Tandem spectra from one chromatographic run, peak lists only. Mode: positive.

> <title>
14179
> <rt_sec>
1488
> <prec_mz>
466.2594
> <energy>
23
# MZ	Rel. Int.
58.1460	70
68.2850	72
71.5851	69
86.7122	75
95.5302	70
106.4117	68
107.6321	65
125.1570	84
187.5023	77
192.5479	68
243.9001	66
329.9320	100

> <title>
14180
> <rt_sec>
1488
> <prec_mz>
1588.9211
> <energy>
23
# MZ	Rel. Int.
163.1224	98
363.1827	99
412.8243	99
475.5904	92
510.8162	97
1090.5565	93
1440.2588	100

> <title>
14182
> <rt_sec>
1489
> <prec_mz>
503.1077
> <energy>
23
# MZ	Rel. Int.
57.0585	19
65.0800	20
149.0447	37
161.1250	20
167.0557	43
260.7763	27
281.0508	41
299.0617	100
317.0019	20
318.2981	20
415.0366	76
503.1087	22

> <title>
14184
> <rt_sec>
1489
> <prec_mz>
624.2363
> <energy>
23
# MZ	Rel. Int.
90.9766	62
181.2313	51
202.0887	100
227.2140	56
239.0942	74
375.6529	53
414.8652	62
571.7541	53

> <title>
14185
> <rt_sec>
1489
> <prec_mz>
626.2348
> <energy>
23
# MZ	Rel. Int.
66.0414	96
324.0748	91
355.6852	88
440.2500	100
512.2059	90

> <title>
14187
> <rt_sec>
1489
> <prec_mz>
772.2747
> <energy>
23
# MZ	Rel. Int.
100.8593	76
125.9424	88
186.1723	80
247.1168	83
295.1029	99
421.0493	88
712.5876	100
738.0827	79

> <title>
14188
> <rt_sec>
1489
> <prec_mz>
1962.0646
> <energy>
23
# MZ	Rel. Int.
202.0889	100
212.7991	58
215.4374	56
304.4684	79
324.9255	67
494.7329	61
495.5912	54
715.5840	58
766.9413	58

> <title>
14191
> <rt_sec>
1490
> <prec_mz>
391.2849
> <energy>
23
# MZ	Rel. Int.
57.9867	69
138.0199	63
145.8826	69
174.8463	64
212.1777	58
233.9644	81
261.0873	100

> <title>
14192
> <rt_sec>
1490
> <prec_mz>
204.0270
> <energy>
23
# MZ	Rel. Int.
46.9948	14
82.9951	12
87.9818	20
95.0701	13
135.1048	14
143.0978	13
204.0268	100

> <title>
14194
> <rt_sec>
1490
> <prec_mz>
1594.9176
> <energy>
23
# MZ	Rel. Int.
190.9710	78
263.5359	81
309.0310	89
472.4804	87
555.8599	100
1158.5430	97
1255.6702	88

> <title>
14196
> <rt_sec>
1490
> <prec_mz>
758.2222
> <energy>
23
# MZ	Rel. Int.
80.9479	4
167.0554	6
221.0848	16
225.0432	6
239.0822	4
239.0949	24
281.0507	25
295.1028	9
299.0618	100
341.0176	10
355.0695	43
359.0282	33
369.1234	5
415.0372	38
429.0888	66
430.0900	4
503.1071	59
758.2191	8

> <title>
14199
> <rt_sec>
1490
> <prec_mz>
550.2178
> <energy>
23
# MZ	Rel. Int.
96.3695	94
102.4436	93
115.4102	100
285.7783	93
287.2075	85
417.6267	91

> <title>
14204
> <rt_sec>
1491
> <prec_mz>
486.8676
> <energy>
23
# MZ	Rel. Int.
84.0299	100
144.1259	89
179.2228	73
358.0629	86

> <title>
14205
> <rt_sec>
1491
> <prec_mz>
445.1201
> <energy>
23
# MZ	Rel. Int.
56.0459	31
57.9146	35
156.9959	29
171.0809	32
193.9946	32
306.1158	37
359.0281	100
370.6900	35
429.0817	39

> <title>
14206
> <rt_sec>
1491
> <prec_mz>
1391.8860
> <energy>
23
# MZ	Rel. Int.
185.0818	92
405.0361	100
496.9714	86
1131.3195	95

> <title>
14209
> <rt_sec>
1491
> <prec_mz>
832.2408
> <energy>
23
# MZ	Rel. Int.
107.9668	7
149.0448	8
159.9831	6
171.0211	6
221.0847	15
239.0949	14
281.0518	13
299.0623	26
340.9010	9
355.0702	100
359.0286	11
415.0365	19
429.0894	19
489.0566	13
503.1084	7

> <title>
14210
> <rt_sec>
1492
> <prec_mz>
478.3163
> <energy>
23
# MZ	Rel. Int.
71.0632	70
76.0623	76
179.8699	100
212.8866	75
298.0291	76
312.0367	69
440.2527	85

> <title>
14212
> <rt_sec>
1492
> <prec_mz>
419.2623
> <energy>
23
# MZ	Rel. Int.
75.0818	81
75.9163	86
158.8550	100
187.9696	81
275.1023	92

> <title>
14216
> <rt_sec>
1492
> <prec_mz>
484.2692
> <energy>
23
# MZ	Rel. Int.
105.8845	43
258.0305	44
296.2552	40
484.2756	100

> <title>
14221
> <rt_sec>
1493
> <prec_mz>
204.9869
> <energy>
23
# MZ	Rel. Int.
63.0602	8
75.0483	7
88.9782	15
129.0691	9
204.9871	100

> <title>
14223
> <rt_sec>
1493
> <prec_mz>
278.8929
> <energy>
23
# MZ	Rel. Int.
69.0674	86
80.9476	100
141.0613	94
233.9390	83
235.0020	85

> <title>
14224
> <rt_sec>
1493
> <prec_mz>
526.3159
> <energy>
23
# MZ	Rel. Int.
72.9871	77
102.9477	92
119.9745	100
337.1581	80
395.0809	90

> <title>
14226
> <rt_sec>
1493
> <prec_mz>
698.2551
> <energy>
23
# MZ	Rel. Int.
80.9479	66
104.1446	37
209.9597	35
217.2467	32
221.0849	81
239.0951	50
256.8057	39
266.1336	43
279.2141	36
295.1034	100
299.0629	50
322.9271	37
328.3386	38
369.1227	94
498.7930	34
638.9500	46

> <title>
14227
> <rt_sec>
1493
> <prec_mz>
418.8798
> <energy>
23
# MZ	Rel. Int.
64.0041	47
90.9643	53
146.9688	48
147.0151	50
154.0019	46
202.0889	100
321.3181	57
334.7260	50
350.8941	88

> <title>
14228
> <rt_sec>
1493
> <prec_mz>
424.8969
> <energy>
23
# MZ	Rel. Int.
66.9523	49
77.0930	48
87.8897	50
119.0524	64
119.1034	48
189.1125	53
202.0889	100
209.9360	51

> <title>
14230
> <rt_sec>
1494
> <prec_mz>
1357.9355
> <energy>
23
# MZ	Rel. Int.
281.7227	82
426.7034	82
831.6575	100
1331.4602	86

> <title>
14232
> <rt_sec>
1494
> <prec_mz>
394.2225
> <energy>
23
# MZ	Rel. Int.
102.1113	100
149.8595	97
212.1705	96

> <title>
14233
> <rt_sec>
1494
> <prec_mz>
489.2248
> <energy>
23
# MZ	Rel. Int.
62.9550	6
95.1212	6
171.0650	6
175.9003	7
236.8557	6
256.9843	6
282.8536	6
384.0760	7
487.2864	7
489.2249	100

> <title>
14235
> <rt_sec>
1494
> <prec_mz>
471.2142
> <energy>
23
# MZ	Rel. Int.
74.9223	16
113.1140	19
306.1643	15
471.2127	100

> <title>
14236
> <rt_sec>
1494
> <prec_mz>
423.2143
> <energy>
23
# MZ	Rel. Int.
158.1584	82
293.9987	94
360.2281	100
377.2231	94
394.8807	86

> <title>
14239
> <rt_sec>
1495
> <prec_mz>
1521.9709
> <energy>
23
# MZ	Rel. Int.
157.5580	36
175.5898	31
216.0030	35
240.8937	31
346.4003	33
395.7455	39
449.8937	32
798.1290	35
1512.0339	43
1521.9691	100

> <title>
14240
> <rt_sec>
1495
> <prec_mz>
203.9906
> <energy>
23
# MZ	Rel. Int.
47.3335	10
47.7843	10
60.8563	11
61.7975	11
66.6761	12
67.3529	11
70.4643	11
70.7632	10
95.6618	11
102.9442	11
132.4404	12
203.9907	100

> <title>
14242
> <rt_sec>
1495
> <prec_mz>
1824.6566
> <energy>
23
# MZ	Rel. Int.
158.4044	78
164.2570	74
174.1080	88
192.6151	73
445.4319	89
449.7015	89
539.5154	72
633.4151	85
783.5525	93
945.9277	100
1015.0646	79
1465.9668	84

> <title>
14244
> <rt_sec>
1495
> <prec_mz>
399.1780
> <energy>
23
# MZ	Rel. Int.
119.9131	2
158.8222	2
203.9138	2
215.2223	3
399.1776	100

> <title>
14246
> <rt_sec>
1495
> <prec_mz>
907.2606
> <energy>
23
# MZ	Rel. Int.
124.8611	80
144.8669	79
168.0691	84
179.8950	100
199.1716	74
205.8701	84
400.0418	78
447.2555	96
470.1781	78
587.7445	91
718.7867	91
732.8856	82
771.0895	88

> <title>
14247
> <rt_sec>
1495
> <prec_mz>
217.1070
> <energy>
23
# MZ	Rel. Int.
73.9031	15
98.0666	15
135.1590	15
155.0706	33
194.9111	16
203.8596	16
217.1065	100

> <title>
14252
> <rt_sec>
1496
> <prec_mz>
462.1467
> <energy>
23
# MZ	Rel. Int.
128.9387	83
153.1267	86
169.8427	82
260.7347	86
308.8899	94
355.3947	80
394.3405	87
448.2032	100

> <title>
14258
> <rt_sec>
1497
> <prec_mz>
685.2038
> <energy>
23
# MZ	Rel. Int.
95.0959	16
107.9669	18
224.8391	17
333.0461	18
355.0711	31
356.0697	38
357.0692	34
358.0694	26
359.0276	20
361.0258	24
362.0254	22
429.0900	27
430.0894	44
431.0887	100
432.0870	94
487.8731	17
553.1830	16
666.8262	17

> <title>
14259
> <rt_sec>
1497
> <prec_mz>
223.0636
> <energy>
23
# MZ	Rel. Int.
76.9411	10
223.0638	100

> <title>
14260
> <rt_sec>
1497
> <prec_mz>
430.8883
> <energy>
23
# MZ	Rel. Int.
76.9019	32
143.8791	32
195.8871	31
209.1635	34
342.8908	30
361.0255	100

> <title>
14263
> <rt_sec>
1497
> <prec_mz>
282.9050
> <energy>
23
# MZ	Rel. Int.
145.9614	55
202.0658	83
202.0888	100
214.9189	58

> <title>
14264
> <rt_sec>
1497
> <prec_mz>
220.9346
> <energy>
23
# MZ	Rel. Int.
90.9766	100
202.1033	14

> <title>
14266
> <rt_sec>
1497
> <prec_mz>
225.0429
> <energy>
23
# MZ	Rel. Int.
91.8837	24
225.0434	100

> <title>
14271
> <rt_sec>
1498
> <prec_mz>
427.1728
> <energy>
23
# MZ	Rel. Int.
61.9905	17
117.8760	18
183.0224	17
202.0654	30
427.1719	100

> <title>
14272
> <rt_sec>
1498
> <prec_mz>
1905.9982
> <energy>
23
# MZ	Rel. Int.
160.3238	79
210.0305	91
260.2668	90
289.4098	100
296.1743	89
848.9233	87
859.8987	90

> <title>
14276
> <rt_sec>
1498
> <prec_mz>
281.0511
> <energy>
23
# MZ	Rel. Int.
52.5498	51
52.6554	50
55.8099	54
58.0968	51
62.5192	53
75.5667	52
91.3788	49
159.3015	53
178.5950	56
226.6801	59
281.0512	100

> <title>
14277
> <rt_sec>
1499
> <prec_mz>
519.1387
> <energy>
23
# MZ	Rel. Int.
80.0022	45
95.0079	51
299.0616	100
502.4921	48

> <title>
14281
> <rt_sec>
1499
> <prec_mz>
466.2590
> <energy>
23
# MZ	Rel. Int.
77.8899	92
101.0282	89
233.9348	95
342.7496	100

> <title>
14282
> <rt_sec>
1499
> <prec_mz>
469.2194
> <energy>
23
# MZ	Rel. Int.
68.9021	28
69.0550	26
114.1239	25
159.8798	30
167.2162	30
469.2211	100

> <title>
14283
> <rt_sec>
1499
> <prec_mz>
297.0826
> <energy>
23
# MZ	Rel. Int.
75.9355	99
88.9782	100
152.1846	80
277.7989	73

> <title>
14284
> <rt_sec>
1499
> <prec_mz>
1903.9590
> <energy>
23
# MZ	Rel. Int.
206.0332	81
226.0178	73
238.9952	79
275.9971	84
290.3061	74
309.5352	100
359.3413	78
530.6520	74
651.9293	94
997.5695	93

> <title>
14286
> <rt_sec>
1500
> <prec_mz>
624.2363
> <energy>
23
# MZ	Rel. Int.
68.0137	60
162.8702	74
239.0955	81
241.9077	57
276.2508	52
369.1212	100
415.3697	55
423.2568	57
457.3604	65
535.3652	53

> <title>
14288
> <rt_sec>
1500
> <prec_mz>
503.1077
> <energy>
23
# MZ	Rel. Int.
140.8307	19
147.0183	20
149.0449	39
155.0159	24
281.0511	35
299.0619	100
308.0485	21
359.0291	23
415.0364	59
459.3145	21
470.2555	20

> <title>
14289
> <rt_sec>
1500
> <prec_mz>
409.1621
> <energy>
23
# MZ	Rel. Int.
52.5533	21
54.5585	21
79.3130	23
86.4069	23
111.7118	22
121.4193	22
127.4407	28
143.7424	22
183.3751	26
231.5564	23
239.6792	23
277.0498	21
409.1612	100

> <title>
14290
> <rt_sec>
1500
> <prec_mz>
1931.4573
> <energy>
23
# MZ	Rel. Int.
778.8475	76
1019.0788	99
1750.6477	100

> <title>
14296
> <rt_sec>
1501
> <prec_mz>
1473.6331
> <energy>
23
# MZ	Rel. Int.
150.1158	62
202.0654	100
296.7050	53
316.9651	60
361.1302	62
448.5001	60
462.8480	67
551.5179	56
571.4133	74
591.3781	60
746.6207	59
760.4377	63
912.3013	55
967.4374	58
967.7400	66

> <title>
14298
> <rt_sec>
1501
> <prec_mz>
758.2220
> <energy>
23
# MZ	Rel. Int.
80.9480	5
149.0450	11
167.0558	5
221.0846	12
225.0435	11
239.0952	21
281.0508	33
295.1038	7
299.0617	100
341.0185	8
352.3301	4
355.0705	47
359.0282	44
369.1225	4
415.0364	44
429.0883	58
503.1072	57
755.4222	5

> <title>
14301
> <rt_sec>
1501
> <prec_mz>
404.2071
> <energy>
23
# MZ	Rel. Int.
87.1036	77
95.1126	79
289.8293	80
354.9422	100

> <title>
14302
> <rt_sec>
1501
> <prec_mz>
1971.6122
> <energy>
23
# MZ	Rel. Int.
151.7944	88
170.4119	88
186.2979	79
191.7798	97
275.9161	89
319.9431	84
376.8788	88
462.0648	85
518.6267	80
588.5979	82
605.5348	85
759.7219	85
797.7963	92
1180.4525	100
1834.0696	93
1929.8645	92

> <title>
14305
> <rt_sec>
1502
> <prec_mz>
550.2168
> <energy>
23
# MZ	Rel. Int.
65.7719	92
75.1379	100
75.7402	88
91.9138	97
128.5471	97
191.0126	95

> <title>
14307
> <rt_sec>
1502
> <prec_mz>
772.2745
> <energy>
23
# MZ	Rel. Int.
107.9668	79
123.1214	68
220.0728	67
239.0951	72
295.1043	87
298.1100	68
299.0614	100
338.0127	67
684.6633	69
706.9616	77

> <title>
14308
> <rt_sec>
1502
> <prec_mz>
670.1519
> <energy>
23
# MZ	Rel. Int.
87.5279	70
94.8547	72
119.5668	100
200.5268	83
309.5894	79

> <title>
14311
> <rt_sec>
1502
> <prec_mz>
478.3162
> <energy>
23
# MZ	Rel. Int.
55.8514	95
56.0515	88
59.2262	86
66.1637	82
76.3239	83
85.5058	94
97.7893	87
117.1191	100
194.5016	85
239.5013	83
445.9920	86

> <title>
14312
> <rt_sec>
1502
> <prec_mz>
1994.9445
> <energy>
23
# MZ	Rel. Int.
169.1023	90
443.5674	80
789.1547	87
1245.9297	87
1272.1053	100
1311.9576	81
1648.9756	89
1885.6730	84

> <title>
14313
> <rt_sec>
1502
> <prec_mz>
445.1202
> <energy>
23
# MZ	Rel. Int.
67.0032	53
99.9064	62
314.9883	55
359.0282	100
368.8418	57
383.8641	56

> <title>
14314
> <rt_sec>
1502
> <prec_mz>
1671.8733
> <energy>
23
# MZ	Rel. Int.
171.7910	93
201.4671	84
208.9529	88
213.9754	85
228.3882	77
248.2899	73
628.2595	100

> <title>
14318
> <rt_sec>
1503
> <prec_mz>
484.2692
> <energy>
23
# MZ	Rel. Int.
77.9556	45
103.0417	43
184.9220	39
201.8682	41
202.0657	71
225.0643	39
484.2745	100

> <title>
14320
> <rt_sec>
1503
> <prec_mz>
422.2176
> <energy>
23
# MZ	Rel. Int.
57.0586	90
71.7635	90
76.3934	98
88.8060	84
107.0380	87
113.6848	86
118.6010	92
121.6630	89
190.7018	94
223.3615	100
417.0406	93

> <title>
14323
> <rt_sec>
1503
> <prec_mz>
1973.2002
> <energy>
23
# MZ	Rel. Int.
239.3700	80
246.6441	86
271.1650	80
282.1894	76
291.8138	86
346.8588	80
629.5984	100
1562.7365	87
1732.5458	100
1928.5358	92
1935.7750	85

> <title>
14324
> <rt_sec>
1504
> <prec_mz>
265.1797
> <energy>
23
# MZ	Rel. Int.
50.9033	24
55.8986	31
68.0483	24
73.0657	25
78.0978	26
144.8316	26
250.0562	23
265.1798	100

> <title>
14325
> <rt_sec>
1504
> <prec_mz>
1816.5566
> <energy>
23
# MZ	Rel. Int.
189.5030	64
242.1539	66
264.6043	73
338.6272	67
474.7388	85
490.5304	68
560.0130	70
664.1374	76
1357.9510	100

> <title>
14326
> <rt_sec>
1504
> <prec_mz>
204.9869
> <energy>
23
# MZ	Rel. Int.
109.0017	7
134.8485	8
204.9868	100

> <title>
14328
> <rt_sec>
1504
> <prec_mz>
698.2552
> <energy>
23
# MZ	Rel. Int.
88.0474	33
105.0268	31
116.0000	39
167.0551	43
221.0846	43
239.0951	100
290.3637	42
295.1028	99
369.1208	86

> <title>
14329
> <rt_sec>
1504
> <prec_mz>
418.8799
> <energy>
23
# MZ	Rel. Int.
54.6731	65
78.7872	100
85.2465	71
103.4748	71
139.0760	66
159.3589	74
230.4640	76
237.4047	79
350.8912	78

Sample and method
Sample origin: Homo sapiens
Acquired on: Thermo Orbitrap Exploris 240
Strain: HFF-hTERT fibroblasts
Time: 72 hours post infection
Material: cultured fibroblast cells
Treatment: mock infection
Run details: infection status: Uninfected; chromatography: Reversed phase; Phenomenex Kinetex C18 (100 x 2.1mm,2.6um)
Project: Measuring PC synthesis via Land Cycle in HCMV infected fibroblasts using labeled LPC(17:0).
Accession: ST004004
